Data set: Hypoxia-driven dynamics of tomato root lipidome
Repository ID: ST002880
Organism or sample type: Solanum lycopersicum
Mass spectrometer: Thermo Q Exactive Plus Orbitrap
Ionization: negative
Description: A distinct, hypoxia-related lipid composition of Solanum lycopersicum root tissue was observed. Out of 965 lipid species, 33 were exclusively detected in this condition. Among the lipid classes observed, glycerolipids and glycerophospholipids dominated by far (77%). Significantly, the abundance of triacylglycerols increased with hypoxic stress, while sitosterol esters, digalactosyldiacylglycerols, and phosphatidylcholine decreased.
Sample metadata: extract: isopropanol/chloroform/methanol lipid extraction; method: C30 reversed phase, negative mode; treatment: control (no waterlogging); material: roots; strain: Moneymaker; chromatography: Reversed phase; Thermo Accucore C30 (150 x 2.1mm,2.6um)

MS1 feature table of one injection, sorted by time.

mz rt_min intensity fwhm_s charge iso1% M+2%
112.9976 18.63 7.3e4 19 - - -
858.6235 18.66 5.5e5 11 1 53 19
112.9875 18.71 1.6e5 32 - - -
709.5623 18.71 7.2e4 10 - - -
676.5567 18.71 6.5e4 8 - - -
115.8797 18.74 1.3e5 8 - - -
343.8528 18.74 9.1e4 45 - - -
331.8289 18.74 6.5e4 14 - - -
342.8552 18.76 2.7e5 306 - - -
158.9104 18.76 1.3e5 6 - - -
159.0407 18.76 1.2e5 29 - - -
116.9691 18.76 8.6e4 77 - - -
341.2400 18.76 5.9e4 19 - - -
491.7841 18.76 5.7e4 13 - - -
112.9976 18.79 8.2e4 19 - - -
846.6233 18.79 6.0e4 10 - - -
113.0238 18.82 2.5e5 18 - - -
609.5579 18.82 2.0e5 11 1 44 -
116.9233 18.82 1.1e5 30 - - -
844.6527 18.82 1.1e5 11 1 49 -
723.5355 18.82 8.3e4 8 - - -
677.5450 18.84 6.6e4 8 - - -
115.9154 18.87 1.4e5 22 - - -
244.8486 18.87 8.3e4 33 - - -
144.9159 18.90 7.7e4 14 - - -
335.9124 18.90 6.2e4 26 - - -
100.9246 18.92 5.6e5 19 - - -
113.0226 18.92 2.6e5 14 - - -
874.6634 18.92 1.8e5 16 1 54 20
116.9314 18.95 1.1e5 89 - - -
193.9307 18.98 6.2e4 35 - - -
782.5709 19.00 1.2e5 11 1 56 -
627.4568 19.03 1.6e5 13 1 42 -
177.8837 19.03 5.7e4 85 - - -
158.9684 19.06 1.8e5 24 - - -
115.9607 19.06 1.4e5 10 - - -
176.9124 19.08 2.4e5 6 - - -
946.6911 19.08 2.3e5 10 1 52 21
112.9802 19.08 2.1e5 26 - - -
112.9457 19.08 2.0e5 16 - - -
